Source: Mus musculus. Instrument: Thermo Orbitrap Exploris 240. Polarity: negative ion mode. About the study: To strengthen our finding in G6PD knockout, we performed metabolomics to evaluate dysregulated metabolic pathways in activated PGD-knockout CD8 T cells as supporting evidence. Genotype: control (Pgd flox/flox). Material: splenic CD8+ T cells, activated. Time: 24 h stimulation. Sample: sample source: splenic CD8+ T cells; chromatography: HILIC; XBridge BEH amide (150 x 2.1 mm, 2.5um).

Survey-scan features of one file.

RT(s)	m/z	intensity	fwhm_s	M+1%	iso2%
608	239.077	8.2e4	24	12	-
608	309.097	8.2e4	24	-	-
608	308.114	5.9e4	21	-	-
608	676.196	4.2e4	13	-	-
609	112.986	4.3e5	41	-	-
609	143.035	2.7e5	16	-	-
609	213.013	8.8e4	11	-	-
609	481.105	4.0e4	12	-	-
609	361.061	3.8e4	31	-	-
611	119.035	3.9e5	21	-	-
611	149.046	9.2e4	32	-	-
611	222.038	9.0e4	18	-	-
611	314.946	7.7e4	43	-	-
611	331.091	6.8e4	14	24	-
611	330.081	6.7e4	27	-	-
612	121.030	4.7e5	24	-	-
612	87.009	2.0e5	89	-	-
612	261.059	5.9e4	12	-	-
612	359.118	5.8e4	10	-	-
614	71.014	7.0e5	25	3	-
614	217.003	6.8e5	42	5	-
614	113.025	5.4e5	15	4	-
614	101.024	5.2e5	19	3	-
614	161.046	4.2e5	18	5	10
614	201.026	3.1e5	35	-	-
614	242.052	2.8e5	12	4	-
614	275.032	2.5e5	8	7	-
614	234.976	2.3e5	59	-	-
614	153.017	1.5e5	13	-	-
614	156.991	8.9e4	61	-	-
614	360.128	8.6e4	16	21	-
614	115.004	5.0e4	9	-	-
615	366.108	5.1e5	20	-	-
615	326.110	1.5e5	10	11	21
615	174.992	9.2e4	55	-	-
615	99.045	7.5e4	23	-	-
615	262.070	6.2e4	16	12	-
615	202.049	3.7e4	13	-	-
615	203.023	3.6e4	41	-	-
617	143.035	4.5e5	11	5	-
617	131.035	1.7e5	17	-	-
617	181.966	3.9e4	13	-	-
618	101.025	5.4e5	11	3	-
618	126.003	2.8e5	7	-	-
618	327.064	4.5e4	16	-	-
618	218.011	4.1e4	14	-	-
620	217.030	5.7e5	10	-	-
620	116.072	5.0e5	5	-	-
620	136.863	1.3e5	18	-	-
620	283.030	6.5e4	41	-	-
620	193.035	6.4e4	25	-	-
621	304.071	7.1e5	12	8	3
621	111.020	5.3e4	5	-	-
622	129.019	8.1e4	6	-	-
622	338.110	5.9e4	6	-	-
624	333.092	4.3e5	8	16	3
624	158.046	3.1e5	7	6	-
624	418.000	9.6e4	13	-	-
624	458.105	5.0e4	8	-	-
624	289.102	4.7e4	11	17	-
624	181.029	3.6e4	13	-	-
625	312.094	4.2e5	7	10	-
625	111.020	3.8e5	5	-	-
625	442.111	5.6e4	12	21	-
625	194.906	4.5e4	11	-	-
626	102.020	3.2e5	7	-	-
626	320.080	8.1e4	8	-	-
626	192.034	6.5e4	14	-	-
626	245.845	6.4e4	15	-	-
626	247.843	6.3e4	14	-	-
626	310.997	5.6e4	13	-	-
626	132.028	4.7e4	8	-	-
626	297.973	4.3e4	8	-	-
626	293.069	4.1e4	11	-	-
626	132.034	4.0e4	5	-	-
626	279.027	3.7e4	7	-	-
626	132.034	3.6e4	7	-	-
627	199.969	5.0e5	11	3	7
627	135.030	1.7e5	6	-	-
627	99.006	1.5e5	13	-	-
627	187.072	9.3e4	7	-	-
627	543.015	5.5e4	11	-	-
628	111.020	8.4e5	5	-	-
628	105.019	3.4e5	13	-	-
628	243.062	1.3e5	6	12	-
628	116.035	1.0e5	7	-	-
628	201.113	7.1e4	9	-	-
628	199.098	4.1e4	10	-	-
628	196.062	3.8e4	13	-	-
629	182.057	1.4e5	6	-	-
629	143.916	4.6e4	16	-	-
630	305.045	7.2e5	6	11	3
630	509.146	6.2e5	11	51	-
630	196.011	4.7e5	14	5	8
630	323.079	4.3e5	9	9	-
630	119.035	2.5e5	17	-	-
630	164.000	2.1e5	16	-	-
630	330.041	1.6e5	17	13	-
630	291.145	1.4e5	7	16	-
630	321.156	1.3e5	7	13	-
630	676.196	1.2e5	8	68	-
630	180.034	1.2e5	17	-	-
630	366.946	9.7e4	6	-	-
630	322.083	9.7e4	9	-	-
630	145.014	9.3e4	6	-	-
630	155.046	9.1e4	6	-	-
630	315.094	8.0e4	9	-	-
630	217.952	7.7e4	7	-	-
630	189.077	7.0e4	7	-	-
630	365.180	6.8e4	9	-	-
630	242.044	6.3e4	6	-	-
630	298.072	5.9e4	6	-	-
630	127.051	5.7e4	6	-	-
630	88.040	5.1e4	7	-	-
630	108.979	4.6e4	11	-	-
630	168.981	4.3e4	6	-	-
630	215.093	4.2e4	17	-	-
630	277.129	4.0e4	54	-	-
630	382.941	4.0e4	7	-	-
630	205.108	3.9e4	6	-	-
630	276.053	3.9e4	4	-	-
631	125.011	7.2e5	7	2	4
631	121.030	4.8e5	69	-	-
631	187.098	2.7e5	7	9	-
631	144.013	2.2e5	6	-	-
631	74.007	2.2e5	9	-	-
631	279.053	2.1e5	6	-	-
631	307.140	2.1e5	7	12	-
631	125.007	2.1e5	7	-	-
631	263.114	1.6e5	10	11	-
631	77.007	1.4e5	8	-	-
631	215.067	1.3e5	6	-	-
631	200.986	1.1e5	6	-	-
631	171.066	1.1e5	18	-	-
631	226.083	8.2e4	7	-	-
631	306.040	7.8e4	6	29	-
631	208.011	6.6e4	6	-	-
631	476.083	6.6e4	6	-	-
631	289.130	5.5e4	8	-	-
631	278.057	5.5e4	5	-	-
631	247.119	5.2e4	8	-	-
631	100.023	5.1e4	5	-	-
631	154.966	4.7e4	5	-	-
632	624.067	2.6e5	6	13	22
632	206.011	2.2e5	23	-	-
632	374.035	2.1e5	6	-	-
632	75.009	1.9e5	8	-	-
632	749.082	1.6e5	6	21	26
632	521.033	1.5e5	14	11	17
632	159.041	1.4e5	8	-	-
632	79.957	1.2e5	7	-	-
632	227.691	1.0e5	5	-	-
632	202.079	9.9e4	9	-	-
632	874.097	8.4e4	5	28	26
632	185.082	6.8e4	8	-	-
632	250.022	6.8e4	6	-	-
632	256.094	6.6e4	6	-	-
632	117.019	5.7e4	8	-	-
632	283.119	3.9e4	7	-	-
633	286.978	8.3e4	21	-	-
633	646.049	6.6e4	11	17	20
633	396.018	6.2e4	17	-	-
633	771.064	5.0e4	6	-	-
633	241.012	4.0e4	7	-	-
633	227.694	3.9e4	17	-	-
634	94.981	6.8e5	15	-	-
634	165.041	2.6e5	11	-	-
634	99.045	2.0e5	7	-	-
634	72.993	1.2e5	10	-	-
634	321.026	8.5e4	8	-	-
634	641.092	4.1e4	14	-	-
634	411.126	3.7e4	6	-	-
634	135.026	3.6e4	8	-	-
635	357.108	1.4e5	12	16	-
635	179.038	7.6e4	44	-	-
635	76.970	7.0e4	18	-	-
635	239.004	6.0e4	12	-	-
635	114.936	5.0e4	15	-	-
635	378.964	4.3e4	8	-	-
637	125.900	3.7e5	13	-	-
637	297.973	9.5e4	6	-	-
637	343.006	5.5e4	14	-	-
637	334.082	5.0e4	7	-	-
637	340.018	4.1e4	6	-	-
638	217.108	5.4e4	16	-	-
638	146.082	3.7e4	18	-	-
640	119.017	2.1e5	14	-	-
640	215.033	1.3e5	17	-	-
640	233.103	7.3e4	19	-	-
640	127.077	5.0e4	12	-	-
640	262.070	3.9e4	17	-	-
640	217.993	3.8e4	18	-	-
641	165.020	2.7e5	9	-	-
641	211.001	8.7e4	9	10	-
641	198.075	6.8e4	25	8	-
641	202.049	5.6e4	17	-	-
643	194.906	4.0e5	9	-	-
643	320.056	1.2e5	51	-	-
646	149.046	8.3e4	9	-	-
646	181.010	6.0e4	21	-	-
647	119.017	2.1e5	6	-	-
647	114.936	4.1e4	6	-	-
647	176.984	3.8e4	24	-	-
649	194.906	4.2e5	6	-	-
649	196.994	1.8e5	22	-	-
649	236.953	5.9e4	24	-	-
649	272.883	3.7e4	19	-	-
650	172.958	4.8e5	21	-	-
650	188.940	1.3e5	16	-	-
650	154.948	7.7e4	21	-	-
650	204.971	6.4e4	19	-	-
650	195.906	6.1e4	21	-	-
650	228.932	4.8e4	15	-	-
650	173.958	4.5e4	18	12	-
650	204.913	4.2e4	18	-	-
652	141.017	8.3e5	7	-	-
652	134.865	1.9e5	37	-	-
652	208.935	5.1e4	19	-	-
652	114.936	4.3e4	6	-	-
652	100.986	3.6e4	21	-	-
653	194.906	4.1e5	9	-	-
653	181.071	2.3e5	7	-	-
653	217.030	1.7e5	4	-	-
653	113.025	1.2e5	4	-	-
653	143.035	1.2e5	6	-	-
655	265.083	1.7e5	8	11	-
655	173.082	1.1e5	9	-	-
655	163.052	4.3e4	6	-	-
656	113.025	6.7e5	4	-	-
656	217.039	4.2e5	4	-	-
656	119.035	3.8e5	5	-	-
656	71.014	3.3e5	4	-	-
656	145.042	9.6e4	4	-	-
657	94.981	7.5e5	10	-	-
657	123.902	5.3e5	5	-	-
657	125.900	3.6e5	13	-	-
657	103.031	7.5e4	4	-	-
658	239.077	6.5e5	5	-	-
658	180.060	4.0e5	5	-	-
658	115.031	3.0e5	5	-	-
658	128.035	2.3e5	52	-	-
659	196.011	2.1e5	31	-	-
659	73.021	2.0e5	4	-	-
659	179.039	8.1e4	28	-	-
659	142.996	4.6e4	37	-	-
660	189.077	1.3e5	12	9	-
660	121.042	6.3e4	4	-	-
660	203.054	5.3e4	18	-	-
662	371.135	1.9e5	11	12	7
662	182.066	1.1e5	5	-	-
662	285.046	4.9e4	10	-	-
662	370.139	4.3e4	11	-	-
663	123.902	6.5e5	12	-	-
663	368.123	4.4e5	17	-	-
663	85.029	2.3e5	6	-	-
663	181.078	1.8e5	6	-	-
663	370.130	8.8e4	13	-	-
663	72.993	8.7e4	10	-	-
664	115.031	6.9e5	5	-	-
664	145.042	5.8e5	7	-	-
664	325.125	3.6e4	21	-	-
665	218.033	2.9e5	31	-	-
665	170.833	2.4e5	5	-	-
665	168.836	1.5e5	6	-	-
665	172.830	9.7e4	8	-	-
665	136.863	7.3e4	24	-	-
665	151.052	5.3e4	8	-	-
665	116.972	4.8e4	16	-	-
666	182.075	5.3e5	10	-	-
666	132.868	3.6e5	27	-	-
666	73.030	2.0e5	10	-	-
666	133.042	1.6e5	8	-	-
666	315.094	5.1e4	18	-	-
666	298.142	5.1e4	28	-	-
667	87.045	1.4e5	36	-	-
667	221.801	7.7e4	49	-	-
667	369.126	5.7e4	7	-	-
667	463.093	3.7e4	22	-	-
668	296.135	2.0e5	28	-	-
668	376.073	1.8e5	26	-	-
668	253.057	7.4e4	32	-	-
669	227.691	1.5e5	10	-	-
669	136.863	5.7e4	13	-	-
669	378.080	4.4e4	23	-	-
669	113.021	3.7e4	14	-	-
670	73.029	2.4e5	5	-	-
670	259.130	6.0e4	14	-	-
670	71.012	4.2e4	8	-	-
671	85.029	4.4e5	9	-	-
671	120.038	2.9e5	8	-	-
671	133.042	2.8e5	6	-	-
671	153.017	2.6e5	48	7	-
671	145.051	5.9e4	24	-	-
673	323.074	1.6e5	14	13	11
673	362.136	3.6e4	20	-	-
674	179.051	3.5e5	12	-	-
674	91.029	1.3e5	27	-	-
674	308.099	1.3e5	39	-	-
674	164.056	8.4e4	9	-	-
674	301.105	7.6e4	24	-	-
674	214.833	6.4e4	39	-	-
674	281.070	4.9e4	42	-	-
675	95.014	3.7e5	10	-	-
675	181.078	2.4e5	14	-	-
675	72.993	1.3e5	28	-	-
675	75.009	1.1e5	39	-	-
675	183.076	1.1e5	22	-	-
675	86.033	1.0e5	25	-	-
675	116.035	6.5e4	18	-	-
675	181.085	5.7e4	20	-	-
675	143.038	4.0e4	22	-	-
675	322.084	4.0e4	29	-	-
675	156.912	3.7e4	17	-	-
675	181.048	3.6e4	27	-	-
677	182.075	7.1e5	16	19	-
677	162.049	5.2e5	11	-	-
677	201.038	2.5e5	38	-	-
677	179.049	2.3e5	17	-	-
677	361.132	1.9e5	16	-	-
677	181.056	1.8e5	11	-	-
677	241.092	1.5e5	16	-	-
677	441.122	1.1e5	27	-	-
677	119.032	7.3e4	7	-	-
677	290.088	6.6e4	9	-	-
677	363.140	5.5e4	18	-	-
677	179.042	5.2e4	9	-	-
677	300.102	4.3e4	20	-	-
677	382.103	3.6e4	18	-	-
678	179.066	1.5e5	14	-	-
678	263.066	8.4e4	35	-	-
678	194.013	7.0e4	7	-	-
678	113.027	6.9e4	18	-	-
678	163.061	5.7e4	22	-	-
678	244.067	4.3e4	14	-	-
678	99.009	4.2e4	24	-	-
678	101.029	3.8e4	14	-	-
679	121.042	4.6e5	23	-	-
679	202.079	3.7e5	24	-	-
679	132.038	3.1e5	23	-	-
679	97.029	1.2e5	22	-	-
679	101.027	8.9e4	11	-	-
679	239.069	7.9e4	13	-	-
679	239.084	7.6e4	22	-	-
679	215.038	7.0e4	19	-	-
679	81.035	6.2e4	19	-	-
679	161.041	6.0e4	16	-	-
679	161.049	6.0e4	15	-	-
679	225.796	5.8e4	34	-	-
679	220.040	4.8e4	14	-	-
681	125.024	4.8e5	23	8	25
681	269.088	3.5e5	22	11	-
681	73.029	3.5e5	15	-	-
681	142.020	9.5e4	53	-	-
681	113.027	9.2e4	15	-	-
681	546.172	7.1e4	32	-	-
681	323.087	6.8e4	30	-	-
681	212.835	6.1e4	35	-	-
681	203.087	3.9e4	23	-	-
682	133.042	4.3e5	11	6	-
682	261.059	3.1e5	34	10	-
682	321.080	2.8e5	30	-	-
682	271.095	1.1e5	22	-	-
682	244.059	1.1e5	29	-	-
682	103.040	5.0e4	30	-	-
682	129.092	4.2e4	77	-	-
682	204.034	3.6e4	7	-	-
683	182.066	8.4e5	24	-	-
683	85.029	6.9e5	19	-	-
683	299.098	3.1e5	23	-	-
683	183.067	2.3e5	23	-	-
683	83.014	2.2e5	27	-	-
683	347.058	9.0e4	10	-	-
683	155.024	6.1e4	45	-	-
683	203.082	6.0e4	22	-	-
683	193.035	5.7e4	22	-	-
683	548.179	5.1e4	22	-	-
683	89.028	5.0e4	10	-	-
683	127.001	4.5e4	73	-	-
683	561.165	3.8e4	17	-	-
685	120.038	3.8e5	19	-	-
685	175.025	2.9e5	8	-	-
685	89.026	2.2e5	13	-	-
685	97.020	9.5e4	20	-	-
685	107.035	8.1e4	25	-	-
685	143.108	6.5e4	258	-	-
685	205.053	6.3e4	25	-	-
685	114.936	6.3e4	13	-	-
685	443.128	6.0e4	26	-	-
685	117.019	5.9e4	22	-	-
685	179.071	5.4e4	18	-	-
685	337.054	5.3e4	29	-	-
685	641.091	5.1e4	37	-	-
685	74.033	4.2e4	14	-	-
686	115.040	2.0e5	59	-	-
686	181.059	1.6e5	17	-	-
686	367.110	1.4e5	19	-	-
686	551.181	7.6e4	29	-	-
686	119.032	7.0e4	14	-	-
686	359.106	6.9e4	8	-	-
686	548.172	6.5e4	14	-	-
